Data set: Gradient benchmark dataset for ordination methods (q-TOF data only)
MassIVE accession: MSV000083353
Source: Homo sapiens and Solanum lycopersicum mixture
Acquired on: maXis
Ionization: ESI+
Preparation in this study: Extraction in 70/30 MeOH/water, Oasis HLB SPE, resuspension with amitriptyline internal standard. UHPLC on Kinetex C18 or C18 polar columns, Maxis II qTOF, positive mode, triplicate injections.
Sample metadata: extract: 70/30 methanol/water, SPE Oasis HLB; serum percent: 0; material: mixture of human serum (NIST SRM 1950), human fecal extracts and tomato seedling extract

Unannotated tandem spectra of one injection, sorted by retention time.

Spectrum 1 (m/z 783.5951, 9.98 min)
mz 433.2603 intens 13; mz 431.2440 intens 13; mz 405.2887 intens 37; mz 404.2859 intens 251; mz 403.2828 intens 999; mz 402.2713 intens 23; mz 401.2670 intens 101; mz 375.2515 intens 16; mz 374.3049 intens 12; mz 343.2618 intens 20; mz 184.0734 intens 37

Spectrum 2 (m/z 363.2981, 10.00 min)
mz 285.2569 intens 999; mz 245.2275 intens 319; mz 203.1795 intens 525; mz 201.1647 intens 332; mz 189.1634 intens 720; mz 187.1477 intens 620; mz 175.1477 intens 394; mz 173.1327 intens 959; mz 159.1166 intens 649; mz 147.1167 intens 578; mz 145.1009 intens 924; mz 135.1174 intens 686; mz 133.1010 intens 907; mz 131.0852 intens 580; mz 121.0996 intens 325; mz 119.0849 intens 782; mz 107.0855 intens 613; mz 105.0685 intens 691

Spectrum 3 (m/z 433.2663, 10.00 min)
mz 374.2394 intens 312; mz 373.2335 intens 999; mz 313.2202 intens 85; mz 291.2407 intens 104; mz 191.9583 intens 77; mz 191.1061 intens 143; mz 173.1236 intens 74; mz 152.0778 intens 86; mz 151.0745 intens 619; mz 149.1326 intens 110; mz 135.1146 intens 147; mz 119.0836 intens 118; mz 109.0894 intens 87; mz 107.0825 intens 110; mz 95.0864 intens 221; mz 93.0671 intens 155; mz 92.0455 intens 73; mz 91.0556 intens 103

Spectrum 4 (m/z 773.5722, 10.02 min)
mz 405.2869 intens 18; mz 404.2854 intens 250; mz 403.2825 intens 999; mz 402.2705 intens 42; mz 401.2652 intens 118; mz 395.2714 intens 44; mz 394.2652 intens 218; mz 393.2619 intens 923; mz 393.1653 intens 14; mz 343.2610 intens 39; mz 333.2419 intens 35

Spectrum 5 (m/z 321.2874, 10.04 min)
mz 239.2026 intens 57; mz 181.1246 intens 52; mz 139.0723 intens 58; mz 135.1168 intens 115; mz 133.1023 intens 71; mz 131.0831 intens 51; mz 121.1014 intens 53; mz 119.0857 intens 59; mz 114.0621 intens 81; mz 113.0589 intens 999; mz 109.0972 intens 53; mz 109.0669 intens 75; mz 107.0821 intens 68; mz 105.0692 intens 92; mz 95.0480 intens 301; mz 93.0686 intens 91; mz 91.0565 intens 89; mz 81.0661 intens 47

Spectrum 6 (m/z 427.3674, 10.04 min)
mz 410.3066 intens 201; mz 231.1402 intens 86; mz 217.1239 intens 105; mz 204.1075 intens 145; mz 203.1066 intens 911; mz 191.1074 intens 48; mz 190.0968 intens 62; mz 189.1266 intens 57; mz 189.0909 intens 350; mz 177.0891 intens 82; mz 175.1135 intens 53; mz 166.0982 intens 125; mz 165.0911 intens 999; mz 163.1087 intens 55; mz 149.0942 intens 104; mz 137.0951 intens 82; mz 109.0996 intens 82; mz 85.0272 intens 78

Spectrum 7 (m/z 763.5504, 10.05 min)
mz 464.2789 intens 21; mz 461.3210 intens 26; mz 417.2676 intens 21; mz 395.2682 intens 42; mz 394.2648 intens 281; mz 393.2637 intens 999; mz 393.1890 intens 65; mz 376.2637 intens 28; mz 375.2475 intens 28; mz 333.2408 intens 91; mz 307.2253 intens 71; mz 229.1438 intens 32; mz 185.0753 intens 23; mz 184.0723 intens 196; mz 161.1369 intens 22; mz 151.1100 intens 20; mz 133.1006 intens 25; mz 109.1026 intens 21

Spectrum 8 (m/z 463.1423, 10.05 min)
mz 444.3589 intens 83; mz 301.0585 intens 96; mz 300.0642 intens 290; mz 299.0620 intens 940; mz 285.0086 intens 127; mz 281.0500 intens 110; mz 229.1208 intens 90; mz 227.0292 intens 99; mz 226.0437 intens 254; mz 225.0436 intens 999; mz 223.0649 intens 422; mz 207.0325 intens 109; mz 204.1107 intens 101; mz 203.1059 intens 467; mz 191.1069 intens 108; mz 167.0570 intens 86; mz 166.0969 intens 95; mz 165.0910 intens 513

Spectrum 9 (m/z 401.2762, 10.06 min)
mz 397.9633 intens 383; mz 395.9529 intens 338; mz 373.9579 intens 418; mz 355.9525 intens 383; mz 274.9386 intens 512; mz 271.9272 intens 425; mz 247.9336 intens 498; mz 204.9782 intens 554; mz 173.0052 intens 345; mz 151.9812 intens 331; mz 135.9704 intens 400; mz 135.0426 intens 515; mz 133.9740 intens 999; mz 126.9727 intens 362; mz 125.9920 intens 327; mz 119.0782 intens 369; mz 117.9613 intens 421; mz 115.9597 intens 543

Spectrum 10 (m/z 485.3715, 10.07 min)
mz 391.2143 intens 703; mz 356.3373 intens 660; mz 349.2061 intens 931; mz 335.1933 intens 745; mz 331.2484 intens 796; mz 321.2755 intens 872; mz 321.2434 intens 736; mz 223.1617 intens 660; mz 178.0484 intens 999; mz 177.9974 intens 736; mz 173.1394 intens 838; mz 114.0897 intens 956

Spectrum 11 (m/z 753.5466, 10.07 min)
mz 403.2798 intens 66; mz 402.2710 intens 257; mz 401.2666 intens 999; mz 377.2573 intens 22; mz 376.2534 intens 174; mz 375.2513 intens 802; mz 374.3025 intens 10; mz 293.2494 intens 14; mz 125.0200 intens 36

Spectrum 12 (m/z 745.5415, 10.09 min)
mz 395.2669 intens 23; mz 394.2659 intens 219; mz 393.2617 intens 890; mz 377.2596 intens 26; mz 376.2545 intens 256; mz 375.2510 intens 999; mz 333.2416 intens 19; mz 125.0195 intens 17

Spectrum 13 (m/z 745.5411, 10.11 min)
mz 395.2681 intens 32; mz 394.2661 intens 215; mz 393.2620 intens 944; mz 377.2564 intens 29; mz 376.2547 intens 243; mz 375.2513 intens 999; mz 333.2418 intens 35; mz 293.2440 intens 10; mz 125.0202 intens 31

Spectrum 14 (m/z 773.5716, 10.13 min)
mz 405.2939 intens 24; mz 404.2864 intens 152; mz 403.2823 intens 616; mz 402.2708 intens 44; mz 401.2670 intens 132; mz 395.2672 intens 26; mz 394.2665 intens 216; mz 393.2614 intens 999; mz 333.2431 intens 24

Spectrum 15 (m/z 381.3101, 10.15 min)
mz 205.1944 intens 312; mz 187.1485 intens 352; mz 173.1312 intens 487; mz 161.1331 intens 305; mz 159.1172 intens 664; mz 147.1169 intens 400; mz 145.1005 intens 965; mz 135.1163 intens 590; mz 133.1001 intens 540; mz 131.0841 intens 611; mz 121.1011 intens 682; mz 119.0857 intens 635; mz 117.0683 intens 246; mz 107.0852 intens 371; mz 105.0695 intens 999; mz 95.0847 intens 357; mz 93.0690 intens 659; mz 91.0524 intens 466

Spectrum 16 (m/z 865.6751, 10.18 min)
mz 863.5413 intens 10; mz 487.3667 intens 74; mz 486.3642 intens 326; mz 485.3601 intens 999; mz 484.3497 intens 246; mz 483.3474 intens 143; mz 482.3351 intens 13; mz 481.3196 intens 11; mz 437.2186 intens 14; mz 405.2968 intens 12; mz 404.2883 intens 94; mz 403.2834 intens 290; mz 361.2070 intens 10; mz 321.2763 intens 69; mz 227.1075 intens 32

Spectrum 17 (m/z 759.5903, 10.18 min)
mz 405.2946 intens 55; mz 404.2863 intens 277; mz 403.2834 intens 999; mz 402.2643 intens 20; mz 401.2694 intens 87; mz 381.2862 intens 12; mz 380.2827 intens 57; mz 380.2493 intens 10; mz 379.2832 intens 196; mz 378.2600 intens 12; mz 377.2294 intens 15; mz 376.2564 intens 27; mz 375.2485 intens 46; mz 185.0789 intens 12; mz 184.0750 intens 153

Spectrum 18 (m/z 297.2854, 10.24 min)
mz 280.2705 intens 158; mz 279.2676 intens 999; mz 261.2667 intens 46; mz 185.1378 intens 63; mz 155.9675 intens 51; mz 153.1346 intens 50; mz 135.1136 intens 132; mz 134.1057 intens 46; mz 123.1045 intens 53; mz 121.1014 intens 187; mz 109.1008 intens 226; mz 107.0854 intens 135; mz 96.0932 intens 51; mz 95.0851 intens 146; mz 93.0687 intens 156; mz 91.0548 intens 138; mz 81.0674 intens 49; mz 79.0525 intens 66

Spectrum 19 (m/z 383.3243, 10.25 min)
mz 323.2238 intens 201; mz 175.1490 intens 283; mz 163.1483 intens 198; mz 161.1324 intens 262; mz 149.1315 intens 230; mz 147.1165 intens 186; mz 135.1158 intens 637; mz 133.0992 intens 293; mz 123.1165 intens 151; mz 121.0998 intens 999; mz 119.0850 intens 466; mz 109.0996 intens 669; mz 107.0850 intens 533; mz 105.0690 intens 381; mz 95.0838 intens 711; mz 93.0697 intens 740; mz 91.0526 intens 198; mz 81.0687 intens 153

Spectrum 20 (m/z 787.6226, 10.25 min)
mz 433.2939 intens 36; mz 407.3041 intens 34; mz 406.3015 intens 278; mz 405.2974 intens 999; mz 403.2792 intens 50; mz 402.2691 intens 203; mz 401.2659 intens 168; mz 184.0737 intens 94

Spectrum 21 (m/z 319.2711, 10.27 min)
mz 157.0998 intens 345; mz 147.1164 intens 353; mz 145.0998 intens 791; mz 135.1149 intens 483; mz 133.0994 intens 755; mz 131.0838 intens 480; mz 129.0689 intens 513; mz 121.1008 intens 639; mz 119.0858 intens 407; mz 117.0695 intens 435; mz 109.0992 intens 343; mz 107.0842 intens 640; mz 107.0466 intens 375; mz 105.0676 intens 999; mz 95.0847 intens 961; mz 95.0484 intens 550; mz 93.0699 intens 626; mz 91.0530 intens 811

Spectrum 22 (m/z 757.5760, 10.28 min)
mz 417.2305 intens 11; mz 403.2736 intens 36; mz 402.2697 intens 259; mz 401.2667 intens 999; mz 398.7579 intens 16; mz 398.2578 intens 34; mz 381.2892 intens 10; mz 380.2845 intens 73; mz 379.2820 intens 323; mz 375.2232 intens 16; mz 341.2448 intens 19; mz 301.2562 intens 14; mz 184.0748 intens 10

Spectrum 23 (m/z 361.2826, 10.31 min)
mz 205.1592 intens 68; mz 171.1165 intens 69; mz 145.1000 intens 72; mz 135.0803 intens 100; mz 133.1007 intens 71; mz 131.0836 intens 115; mz 129.0694 intens 80; mz 121.1010 intens 98; mz 121.0636 intens 92; mz 119.0851 intens 100; mz 117.0691 intens 86; mz 107.0845 intens 121; mz 107.0484 intens 267; mz 105.0695 intens 90; mz 95.0849 intens 136; mz 95.0482 intens 999; mz 93.0686 intens 101; mz 91.0527 intens 132

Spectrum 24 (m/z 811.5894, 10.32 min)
mz 437.1971 intens 13; mz 435.2990 intens 42; mz 434.2967 intens 277; mz 433.2928 intens 999; mz 431.3116 intens 29; mz 402.2696 intens 52; mz 401.2675 intens 285; mz 399.2251 intens 12; mz 373.2712 intens 11; mz 339.2890 intens 11; mz 333.1787 intens 14; mz 331.2641 intens 12; mz 191.1780 intens 10; mz 184.0738 intens 64

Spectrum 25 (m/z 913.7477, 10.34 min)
mz 457.3679 intens 73; mz 440.3621 intens 343; mz 439.3584 intens 904; mz 412.3659 intens 219; mz 411.3627 intens 892; mz 393.3536 intens 147; mz 249.1859 intens 417; mz 235.1702 intens 71; mz 231.2110 intens 113; mz 221.1921 intens 72; mz 217.1951 intens 86; mz 205.1969 intens 172; mz 204.1819 intens 103; mz 203.1793 intens 494; mz 192.1822 intens 214; mz 191.1790 intens 999; mz 189.1631 intens 120; mz 163.1461 intens 79

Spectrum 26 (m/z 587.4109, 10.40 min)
mz 558.0195 intens 225; mz 417.2297 intens 206; mz 399.2165 intens 231; mz 398.2555 intens 242; mz 376.2255 intens 217; mz 375.2209 intens 999; mz 373.1808 intens 183; mz 357.2146 intens 207; mz 334.1780 intens 182; mz 333.1711 intens 232; mz 302.2560 intens 158; mz 301.2515 intens 394; mz 236.0673 intens 164; mz 218.1250 intens 603; mz 209.1179 intens 778; mz 187.0253 intens 162; mz 145.1013 intens 236; mz 113.0577 intens 274

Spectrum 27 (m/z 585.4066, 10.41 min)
mz 558.0198 intens 239; mz 435.2038 intens 198; mz 417.2334 intens 342; mz 399.2260 intens 238; mz 398.7642 intens 178; mz 398.2570 intens 354; mz 376.2237 intens 258; mz 375.2220 intens 718; mz 373.1851 intens 168; mz 357.2115 intens 258; mz 333.2125 intens 235; mz 333.1705 intens 552; mz 301.2521 intens 449; mz 219.0217 intens 214; mz 218.1243 intens 999; mz 209.1207 intens 741; mz 149.1296 intens 254; mz 113.0584 intens 455

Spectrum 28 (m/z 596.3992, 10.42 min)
mz 437.2018 intens 155; mz 436.2082 intens 146; mz 435.2030 intens 315; mz 373.1833 intens 367; mz 349.1848 intens 185; mz 335.1680 intens 314; mz 334.1794 intens 260; mz 333.1716 intens 697; mz 319.2622 intens 176; mz 302.2552 intens 229; mz 301.2530 intens 999; mz 235.0632 intens 160; mz 205.1576 intens 144; mz 187.0247 intens 175; mz 183.0307 intens 167; mz 173.0106 intens 160; mz 135.1154 intens 142; mz 113.0585 intens 397

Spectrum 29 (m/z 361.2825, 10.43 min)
mz 171.1166 intens 112; mz 143.0848 intens 111; mz 135.1165 intens 88; mz 135.0790 intens 132; mz 133.0998 intens 113; mz 131.0845 intens 220; mz 129.0693 intens 131; mz 121.0644 intens 120; mz 119.0856 intens 106; mz 117.0686 intens 172; mz 107.0826 intens 143; mz 107.0484 intens 307; mz 105.0690 intens 119; mz 95.0828 intens 118; mz 95.0478 intens 999; mz 93.0683 intens 105; mz 91.0530 intens 134; mz 81.0331 intens 115

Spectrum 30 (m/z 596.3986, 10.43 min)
mz 437.2023 intens 162; mz 435.2040 intens 331; mz 375.1843 intens 149; mz 373.1831 intens 435; mz 335.1698 intens 308; mz 334.1769 intens 247; mz 333.1720 intens 750; mz 319.2630 intens 183; mz 302.2574 intens 232; mz 301.2529 intens 999; mz 237.0818 intens 153; mz 235.0649 intens 161; mz 187.0259 intens 199; mz 183.0309 intens 174; mz 173.0094 intens 182; mz 135.1158 intens 159; mz 113.0589 intens 476; mz 95.0489 intens 157

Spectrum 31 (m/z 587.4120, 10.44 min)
mz 417.2313 intens 156; mz 399.2197 intens 131; mz 398.7600 intens 185; mz 398.2580 intens 320; mz 376.2236 intens 150; mz 375.2219 intens 597; mz 361.2013 intens 72; mz 357.2111 intens 141; mz 333.2091 intens 138; mz 301.2514 intens 65; mz 227.1321 intens 71; mz 219.0182 intens 114; mz 218.1250 intens 893; mz 210.1223 intens 63; mz 209.1195 intens 999; mz 197.1172 intens 83; mz 188.1144 intens 73; mz 113.0587 intens 190

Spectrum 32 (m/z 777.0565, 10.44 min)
mz 402.2701 intens 155; mz 401.2666 intens 999; mz 399.2619 intens 29; mz 398.7605 intens 92; mz 398.2590 intens 182; mz 375.2216 intens 11; mz 218.1253 intens 72; mz 209.1197 intens 54; mz 125.0199 intens 19

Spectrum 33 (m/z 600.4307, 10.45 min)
mz 352.2405 intens 636; mz 335.1693 intens 368; mz 303.1964 intens 330; mz 301.2540 intens 393; mz 233.1531 intens 464; mz 221.1529 intens 999; mz 209.1325 intens 404; mz 207.1373 intens 336; mz 203.1437 intens 572; mz 185.1330 intens 379; mz 171.1154 intens 362; mz 167.1070 intens 323; mz 165.0905 intens 598; mz 163.1116 intens 312; mz 159.1166 intens 311; mz 157.1010 intens 548; mz 145.1005 intens 607; mz 121.1006 intens 350

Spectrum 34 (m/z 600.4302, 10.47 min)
mz 352.2389 intens 562; mz 303.1974 intens 414; mz 255.1743 intens 298; mz 233.1552 intens 416; mz 221.1522 intens 999; mz 209.1327 intens 272; mz 203.1420 intens 514; mz 197.1319 intens 375; mz 185.1321 intens 366; mz 183.1174 intens 289; mz 171.1167 intens 498; mz 165.0910 intens 516; mz 159.1177 intens 445; mz 157.1006 intens 544; mz 145.1014 intens 491; mz 143.0845 intens 423; mz 133.0990 intens 328; mz 121.1004 intens 351

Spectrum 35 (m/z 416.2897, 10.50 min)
mz 264.1232 intens 82; mz 260.1273 intens 104; mz 250.1073 intens 195; mz 246.1121 intens 126; mz 236.0920 intens 116; mz 232.0990 intens 262; mz 222.0761 intens 122; mz 218.0809 intens 204; mz 204.0663 intens 192; mz 180.0276 intens 100; mz 154.0494 intens 354; mz 152.0334 intens 638; mz 147.1163 intens 81; mz 136.0384 intens 999; mz 134.0227 intens 82; mz 119.0848 intens 93; mz 109.1022 intens 110; mz 108.0436 intens 119

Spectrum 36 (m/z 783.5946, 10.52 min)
mz 406.3015 intens 60; mz 405.2978 intens 412; mz 403.2728 intens 61; mz 402.2706 intens 330; mz 401.2667 intens 999; mz 184.0726 intens 39

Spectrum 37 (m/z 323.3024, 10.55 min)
mz 287.2733 intens 169; mz 205.1950 intens 216; mz 191.1818 intens 152; mz 161.1321 intens 262; mz 149.1327 intens 292; mz 147.1171 intens 353; mz 135.1170 intens 924; mz 133.1002 intens 475; mz 123.1143 intens 222; mz 121.1003 intens 777; mz 119.0836 intens 362; mz 109.1012 intens 503; mz 107.0846 intens 508; mz 105.0699 intens 407; mz 95.0835 intens 999; mz 93.0690 intens 323; mz 91.0548 intens 369; mz 81.0689 intens 178

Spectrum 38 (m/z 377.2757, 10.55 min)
mz 332.2076 intens 421; mz 295.2642 intens 869; mz 231.0401 intens 417; mz 210.0480 intens 345; mz 199.0279 intens 398; mz 195.0292 intens 368; mz 185.1300 intens 295; mz 173.1339 intens 421; mz 143.0010 intens 425; mz 136.0361 intens 999; mz 135.1174 intens 586; mz 131.0055 intens 325; mz 125.0219 intens 578; mz 121.0956 intens 333; mz 113.0589 intens 727; mz 109.0935 intens 356; mz 107.0870 intens 390; mz 95.0474 intens 723

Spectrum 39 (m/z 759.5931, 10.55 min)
mz 407.3052 intens 25; mz 406.3016 intens 216; mz 405.2986 intens 766; mz 402.2710 intens 27; mz 401.2663 intens 22; mz 379.2737 intens 34; mz 378.2700 intens 238; mz 377.2665 intens 999; mz 345.2740 intens 14; mz 184.0740 intens 25

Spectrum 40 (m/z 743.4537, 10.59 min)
mz 520.3005 intens 236; mz 519.2942 intens 999; mz 466.2150 intens 135; mz 465.2066 intens 610; mz 406.2991 intens 157; mz 405.2974 intens 659; mz 401.2645 intens 273; mz 377.2621 intens 201; mz 365.1343 intens 66; mz 363.2875 intens 69; mz 336.2627 intens 70; mz 335.2603 intens 127; mz 281.1701 intens 92; mz 277.1777 intens 67; mz 247.1278 intens 72; mz 243.0815 intens 122; mz 184.0721 intens 70; mz 91.0362 intens 67

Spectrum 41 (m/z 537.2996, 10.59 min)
mz 523.2656 intens 90; mz 522.2623 intens 167; mz 521.2544 intens 135; mz 510.2955 intens 326; mz 509.2873 intens 999; mz 509.2320 intens 102; mz 508.2395 intens 141; mz 464.2589 intens 77; mz 463.2487 intens 175; mz 449.2311 intens 102; mz 437.2720 intens 266; mz 436.2617 intens 103; mz 435.2494 intens 135; mz 311.2981 intens 75; mz 256.2631 intens 90; mz 184.0674 intens 76; mz 155.0079 intens 152; mz 104.1058 intens 81

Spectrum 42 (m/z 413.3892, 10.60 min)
mz 411.2994 intens 31; mz 217.1565 intens 27; mz 203.1406 intens 83; mz 190.1308 intens 99; mz 189.1269 intens 757; mz 175.1116 intens 136; mz 174.1048 intens 92; mz 161.1283 intens 26; mz 157.1014 intens 18; mz 152.0354 intens 32; mz 150.0988 intens 139; mz 149.0957 intens 999; mz 147.1164 intens 26; mz 135.1142 intens 17; mz 134.1065 intens 23; mz 121.0996 intens 33; mz 119.0817 intens 34; mz 95.0823 intens 25

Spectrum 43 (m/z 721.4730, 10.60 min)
mz 542.3911 intens 273; mz 541.3916 intens 893; mz 379.2829 intens 225; mz 377.2644 intens 125; mz 364.2915 intens 261; mz 363.2877 intens 659; mz 336.2647 intens 187; mz 335.2583 intens 999; mz 282.1755 intens 124; mz 281.1753 intens 959; mz 261.2224 intens 245; mz 207.1377 intens 500; mz 189.1248 intens 231; mz 171.1160 intens 288; mz 161.1301 intens 138; mz 147.1160 intens 332; mz 135.1152 intens 134; mz 121.1017 intens 145

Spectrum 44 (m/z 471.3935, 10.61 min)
mz 469.3420 intens 312; mz 339.2091 intens 348; mz 196.0598 intens 648; mz 178.0473 intens 999; mz 166.0579 intens 360; mz 122.0986 intens 304; mz 107.0860 intens 529; mz 91.0370 intens 395

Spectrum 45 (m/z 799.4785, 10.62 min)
mz 637.4013 intens 101; mz 550.2639 intens 112; mz 549.2735 intens 287; mz 492.2629 intens 321; mz 491.2596 intens 999; mz 471.3752 intens 130; mz 443.2552 intens 146; mz 442.2560 intens 195; mz 441.2494 intens 291; mz 413.2163 intens 143; mz 396.2466 intens 264; mz 395.2432 intens 490; mz 357.2319 intens 159; mz 340.2245 intens 251; mz 339.2204 intens 827; mz 339.1630 intens 98; mz 331.1830 intens 182; mz 209.0837 intens 117

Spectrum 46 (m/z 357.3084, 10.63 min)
mz 340.2962 intens 142; mz 339.2914 intens 313; mz 265.2530 intens 617; mz 247.2444 intens 562; mz 177.1623 intens 220; mz 163.1476 intens 218; mz 153.1260 intens 111; mz 149.1320 intens 554; mz 136.1188 intens 107; mz 135.1150 intens 720; mz 125.0951 intens 110; mz 123.1150 intens 209; mz 121.0998 intens 999; mz 109.1005 intens 644; mz 107.0841 intens 677; mz 97.1013 intens 215; mz 95.0842 intens 604; mz 93.0685 intens 244

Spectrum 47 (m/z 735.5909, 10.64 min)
mz 397.2266 intens 20; mz 381.2874 intens 40; mz 380.2850 intens 219; mz 379.2817 intens 999; mz 378.2697 intens 89; mz 377.2664 intens 302; mz 376.7748 intens 19; mz 376.2744 intens 32; mz 339.2216 intens 15; mz 337.2037 intens 10; mz 265.2526 intens 18; mz 244.1488 intens 29; mz 208.9944 intens 20

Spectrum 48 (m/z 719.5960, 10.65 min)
mz 397.2272 intens 10; mz 381.2951 intens 13; mz 380.2868 intens 65; mz 379.2835 intens 267; mz 378.2703 intens 64; mz 377.2660 intens 292; mz 368.2754 intens 15; mz 365.2942 intens 23; mz 364.2912 intens 246; mz 363.2871 intens 999; mz 363.2087 intens 17; mz 361.1707 intens 16; mz 360.2773 intens 28; mz 335.2571 intens 21; mz 323.2944 intens 14; mz 281.1768 intens 14; mz 265.2500 intens 11; mz 199.1358 intens 22

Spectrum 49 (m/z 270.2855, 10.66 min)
mz 265.2548 intens 593; mz 241.9824 intens 269; mz 233.9862 intens 269; mz 223.9132 intens 313; mz 217.9888 intens 334; mz 199.0013 intens 362; mz 196.0451 intens 272; mz 175.9820 intens 265; mz 166.9827 intens 613; mz 158.9788 intens 289; mz 149.9465 intens 999; mz 148.9670 intens 400; mz 130.1235 intens 265; mz 128.9755 intens 276; mz 116.9599 intens 513; mz 107.0830 intens 348

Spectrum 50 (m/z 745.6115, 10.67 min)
mz 743.5472 intens 19; mz 743.4692 intens 31; mz 481.3018 intens 20; mz 407.3035 intens 45; mz 406.3014 intens 313; mz 405.2985 intens 999; mz 401.2692 intens 26; mz 365.3012 intens 21; mz 365.1367 intens 52; mz 364.2882 intens 43; mz 363.2876 intens 214; mz 259.2061 intens 22; mz 211.1327 intens 22; mz 201.0408 intens 19; mz 185.0248 intens 19; mz 175.1490 intens 19; mz 147.1168 intens 31; mz 95.0853 intens 23

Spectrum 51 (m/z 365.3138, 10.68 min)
mz 175.1463 intens 147; mz 161.1330 intens 213; mz 149.1331 intens 227; mz 147.1163 intens 247; mz 135.1164 intens 535; mz 133.1001 intens 339; mz 123.1156 intens 180; mz 121.1001 intens 734; mz 119.0851 intens 274; mz 109.1011 intens 671; mz 107.0849 intens 685; mz 105.0694 intens 451; mz 96.0880 intens 112; mz 95.0849 intens 999; mz 93.0691 intens 629; mz 91.0531 intens 421; mz 81.0678 intens 160; mz 79.0529 intens 125

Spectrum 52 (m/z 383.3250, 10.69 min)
mz 191.1804 intens 109; mz 175.1481 intens 260; mz 163.1473 intens 124; mz 161.1313 intens 233; mz 149.1319 intens 252; mz 147.1163 intens 445; mz 135.1162 intens 627; mz 133.1003 intens 426; mz 123.1160 intens 187; mz 121.0999 intens 999; mz 119.0840 intens 324; mz 109.0995 intens 577; mz 107.0843 intens 597; mz 105.0689 intens 411; mz 95.0842 intens 753; mz 93.0694 intens 668; mz 91.0528 intens 415; mz 81.0683 intens 138

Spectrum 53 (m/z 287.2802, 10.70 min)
mz 205.1956 intens 195; mz 191.1805 intens 262; mz 189.1662 intens 265; mz 175.1467 intens 481; mz 161.1312 intens 427; mz 149.1308 intens 146; mz 147.1165 intens 665; mz 135.1185 intens 692; mz 133.1004 intens 920; mz 121.0997 intens 680; mz 119.0852 intens 617; mz 109.0990 intens 289; mz 107.0842 intens 496; mz 106.0713 intens 168; mz 105.0693 intens 999; mz 95.0850 intens 410; mz 93.0689 intens 771; mz 91.0541 intens 528

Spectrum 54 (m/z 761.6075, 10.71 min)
mz 407.3037 intens 32; mz 406.3007 intens 263; mz 405.2976 intens 999; mz 381.2859 intens 12; mz 380.2854 intens 108; mz 379.2817 intens 457; mz 378.2696 intens 39; mz 377.2665 intens 177; mz 365.3062 intens 11; mz 305.2844 intens 28; mz 287.2732 intens 22; mz 211.1356 intens 14; mz 184.0731 intens 21; mz 135.1162 intens 11; mz 121.1014 intens 13

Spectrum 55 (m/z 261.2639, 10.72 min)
mz 177.0197 intens 107; mz 169.0214 intens 115; mz 167.0045 intens 114; mz 158.9999 intens 97; mz 149.1310 intens 198; mz 135.1148 intens 251; mz 134.9983 intens 121; mz 131.0002 intens 83; mz 121.0990 intens 277; mz 116.9759 intens 80; mz 109.0998 intens 176; mz 107.0842 intens 515; mz 105.0689 intens 146; mz 95.0877 intens 132; mz 94.0738 intens 174; mz 93.0692 intens 999; mz 91.0545 intens 887; mz 77.0367 intens 117

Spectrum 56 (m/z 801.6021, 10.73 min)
mz 421.2845 intens 31; mz 420.2807 intens 243; mz 419.2768 intens 999; mz 417.2655 intens 29; mz 416.2762 intens 46; mz 407.3031 intens 15; mz 406.3006 intens 121; mz 405.2978 intens 485; mz 402.2716 intens 27; mz 401.2694 intens 33; mz 359.2553 intens 36

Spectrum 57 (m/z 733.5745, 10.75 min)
mz 380.2843 intens 30; mz 379.2802 intens 175; mz 378.2695 intens 242; mz 377.2662 intens 999; mz 319.2620 intens 13

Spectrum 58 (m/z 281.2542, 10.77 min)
mz 189.1621 intens 225; mz 175.1448 intens 293; mz 163.1494 intens 230; mz 161.1338 intens 338; mz 149.1310 intens 299; mz 147.1162 intens 674; mz 135.1152 intens 276; mz 133.1000 intens 780; mz 121.1000 intens 579; mz 119.0844 intens 798; mz 109.1003 intens 683; mz 107.0841 intens 619; mz 105.0678 intens 602; mz 97.1015 intens 239; mz 95.0847 intens 999; mz 93.0687 intens 487; mz 91.0534 intens 392; mz 81.0704 intens 325

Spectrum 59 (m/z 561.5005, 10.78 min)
mz 263.2361 intens 885; mz 245.2263 intens 999; mz 193.1577 intens 335; mz 189.1638 intens 425; mz 175.1479 intens 407; mz 163.1477 intens 362; mz 161.1320 intens 513; mz 151.1109 intens 279; mz 149.1318 intens 358; mz 147.1156 intens 665; mz 135.1145 intens 389; mz 133.1001 intens 482; mz 123.1150 intens 326; mz 121.0995 intens 296; mz 111.1154 intens 266; mz 109.0997 intens 508; mz 97.0997 intens 308; mz 95.0843 intens 362

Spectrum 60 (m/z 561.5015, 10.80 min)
mz 543.4778 intens 263; mz 263.2366 intens 904; mz 245.2261 intens 999; mz 193.1588 intens 317; mz 189.1635 intens 404; mz 179.1427 intens 316; mz 175.1477 intens 492; mz 163.1479 intens 399; mz 161.1325 intens 565; mz 149.1329 intens 430; mz 147.1161 intens 585; mz 135.1163 intens 374; mz 133.1005 intens 411; mz 123.1154 intens 384; mz 121.0997 intens 332; mz 109.1001 intens 492; mz 97.1001 intens 334; mz 95.0844 intens 397

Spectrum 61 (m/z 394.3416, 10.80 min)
mz 163.1461 intens 79; mz 161.1313 intens 152; mz 149.1321 intens 133; mz 147.1168 intens 221; mz 135.1183 intens 153; mz 133.1012 intens 318; mz 132.1017 intens 999; mz 123.1144 intens 131; mz 121.1009 intens 142; mz 119.0842 intens 197; mz 109.1003 intens 305; mz 107.0849 intens 81; mz 105.0702 intens 84; mz 95.0854 intens 300; mz 93.0688 intens 104; mz 91.0525 intens 66; mz 86.0957 intens 580; mz 81.0691 intens 65

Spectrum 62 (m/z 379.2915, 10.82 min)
mz 377.3021 intens 347; mz 347.1619 intens 389; mz 339.2165 intens 379; mz 334.1531 intens 370; mz 190.9965 intens 619; mz 189.1632 intens 337; mz 189.0058 intens 542; mz 186.9951 intens 409; mz 176.9834 intens 318; mz 163.1481 intens 399; mz 157.9871 intens 331; mz 135.1143 intens 444; mz 113.0583 intens 321; mz 109.1061 intens 370; mz 107.0839 intens 564; mz 105.0690 intens 441; mz 95.0857 intens 999; mz 91.0520 intens 571

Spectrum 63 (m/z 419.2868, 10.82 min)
mz 417.3174 intens 330; mz 416.3083 intens 227; mz 379.1600 intens 113; mz 360.2552 intens 105; mz 359.2531 intens 999; mz 250.1024 intens 129; mz 248.2215 intens 86; mz 218.0877 intens 129; mz 211.9350 intens 167; mz 193.9148 intens 90; mz 187.1529 intens 96; mz 180.0232 intens 172; mz 164.0344 intens 155; mz 154.0526 intens 112; mz 152.0330 intens 177; mz 136.0380 intens 181; mz 125.0209 intens 156; mz 121.1063 intens 92

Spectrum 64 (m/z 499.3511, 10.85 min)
mz 497.3130 intens 745; mz 481.3290 intens 762; mz 338.2035 intens 779; mz 331.1634 intens 703; mz 327.0852 intens 703; mz 323.0967 intens 847; mz 283.0964 intens 669; mz 265.0614 intens 728; mz 260.0574 intens 779; mz 245.0317 intens 745; mz 228.9821 intens 796; mz 220.0130 intens 754; mz 195.0750 intens 686; mz 187.9780 intens 754; mz 147.1174 intens 881; mz 140.0673 intens 999; mz 133.0992 intens 694; mz 130.0748 intens 686

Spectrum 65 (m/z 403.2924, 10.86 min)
mz 280.1591 intens 285; mz 247.9376 intens 714; mz 245.0320 intens 999; mz 236.0946 intens 326; mz 231.0051 intens 424; mz 208.9960 intens 305; mz 202.9933 intens 273; mz 195.0692 intens 424; mz 185.0043 intens 394; mz 174.9880 intens 454; mz 173.0140 intens 510; mz 171.0276 intens 359; mz 152.0348 intens 285; mz 136.0392 intens 338; mz 135.1123 intens 291; mz 116.9829 intens 477; mz 107.0835 intens 430; mz 97.0663 intens 273

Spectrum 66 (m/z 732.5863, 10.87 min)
mz 395.2458 intens 10; mz 380.2854 intens 104; mz 379.2816 intens 999; mz 377.2766 intens 25; mz 376.7759 intens 95; mz 376.2737 intens 211; mz 339.2201 intens 23; mz 271.1566 intens 17; mz 244.1518 intens 26; mz 207.1319 intens 13

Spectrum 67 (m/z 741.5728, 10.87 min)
mz 415.2160 intens 451; mz 414.2229 intens 311; mz 413.2204 intens 999; mz 411.2180 intens 205; mz 388.2736 intens 366; mz 381.2893 intens 301; mz 380.2853 intens 324; mz 379.2819 intens 245; mz 355.1933 intens 235; mz 339.2892 intens 504; mz 273.0621 intens 187; mz 265.2530 intens 720; mz 259.0476 intens 161; mz 247.2410 intens 271; mz 245.0312 intens 206; mz 231.0163 intens 124; mz 210.1280 intens 122; mz 135.1176 intens 139

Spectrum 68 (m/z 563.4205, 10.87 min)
mz 415.2127 intens 335; mz 413.2145 intens 999; mz 355.1911 intens 641; mz 354.1988 intens 254; mz 339.2898 intens 549; mz 339.2188 intens 233; mz 265.2520 intens 518; mz 259.0484 intens 473; mz 247.2418 intens 372; mz 245.0298 intens 431; mz 233.0097 intens 352; mz 231.0197 intens 397; mz 184.0729 intens 700; mz 177.1620 intens 242; mz 174.9913 intens 196; mz 135.1155 intens 204; mz 121.0995 intens 482; mz 104.1064 intens 758

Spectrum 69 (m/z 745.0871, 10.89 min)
mz 742.5668 intens 122; mz 437.2240 intens 108; mz 419.2485 intens 108; mz 404.2907 intens 210; mz 403.2810 intens 999; mz 401.2338 intens 109; mz 395.2424 intens 141; mz 388.7773 intens 347; mz 388.2744 intens 906; mz 379.2818 intens 120; mz 377.2411 intens 197; mz 365.1342 intens 116; mz 359.2281 intens 106; mz 358.2651 intens 107; mz 339.2194 intens 188; mz 210.1283 intens 433; mz 198.1271 intens 163; mz 189.1219 intens 129

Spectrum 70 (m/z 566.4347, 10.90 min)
mz 564.4423 intens 160; mz 394.3679 intens 87; mz 377.2379 intens 105; mz 369.3551 intens 248; mz 368.3521 intens 999; mz 359.2285 intens 98; mz 340.2234 intens 61; mz 339.2221 intens 192; mz 311.2939 intens 250; mz 303.2645 intens 66; mz 189.1236 intens 90; mz 184.0738 intens 227; mz 167.0230 intens 68; mz 124.9965 intens 138; mz 123.1139 intens 180; mz 104.1058 intens 317; mz 102.0928 intens 69; mz 91.0533 intens 73

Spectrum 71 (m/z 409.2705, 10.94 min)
mz 203.1806 intens 830; mz 201.1626 intens 388; mz 191.1790 intens 392; mz 189.1638 intens 697; mz 177.1632 intens 433; mz 175.1485 intens 999; mz 163.1494 intens 391; mz 161.1325 intens 711; mz 149.1313 intens 767; mz 147.1144 intens 660; mz 135.1144 intens 525; mz 133.0996 intens 433; mz 121.0989 intens 529; mz 119.0844 intens 496; mz 109.0999 intens 822; mz 107.0846 intens 512; mz 105.0693 intens 385; mz 95.0858 intens 680

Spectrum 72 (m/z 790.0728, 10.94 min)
mz 440.2217 intens 131; mz 439.2173 intens 253; mz 438.2263 intens 240; mz 437.2204 intens 684; mz 409.2614 intens 225; mz 406.2923 intens 298; mz 405.2898 intens 435; mz 404.2837 intens 574; mz 403.2822 intens 329; mz 395.2085 intens 289; mz 378.2086 intens 146; mz 375.1983 intens 256; mz 349.2028 intens 174; mz 321.2763 intens 180; mz 304.2714 intens 233; mz 303.2679 intens 999; mz 285.2591 intens 181; mz 184.0725 intens 327

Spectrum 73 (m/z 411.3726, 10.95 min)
mz 217.1948 intens 352; mz 203.1796 intens 999; mz 201.1613 intens 493; mz 191.1794 intens 779; mz 189.1627 intens 844; mz 177.1623 intens 511; mz 175.1482 intens 754; mz 161.1313 intens 666; mz 149.1324 intens 527; mz 147.1157 intens 529; mz 135.1159 intens 586; mz 133.0997 intens 776; mz 123.1165 intens 342; mz 121.0998 intens 585; mz 119.0850 intens 622; mz 109.0997 intens 818; mz 107.0831 intens 555; mz 95.0849 intens 632

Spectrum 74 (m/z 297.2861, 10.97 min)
mz 265.2534 intens 288; mz 247.2430 intens 340; mz 177.1641 intens 178; mz 163.1469 intens 272; mz 149.1311 intens 593; mz 139.1088 intens 168; mz 135.1159 intens 937; mz 125.0966 intens 201; mz 121.1006 intens 999; mz 111.1161 intens 208; mz 111.0795 intens 371; mz 109.1006 intens 366; mz 107.0841 intens 913; mz 97.0996 intens 265; mz 97.0645 intens 386; mz 95.0852 intens 549; mz 93.0693 intens 740; mz 91.0534 intens 311
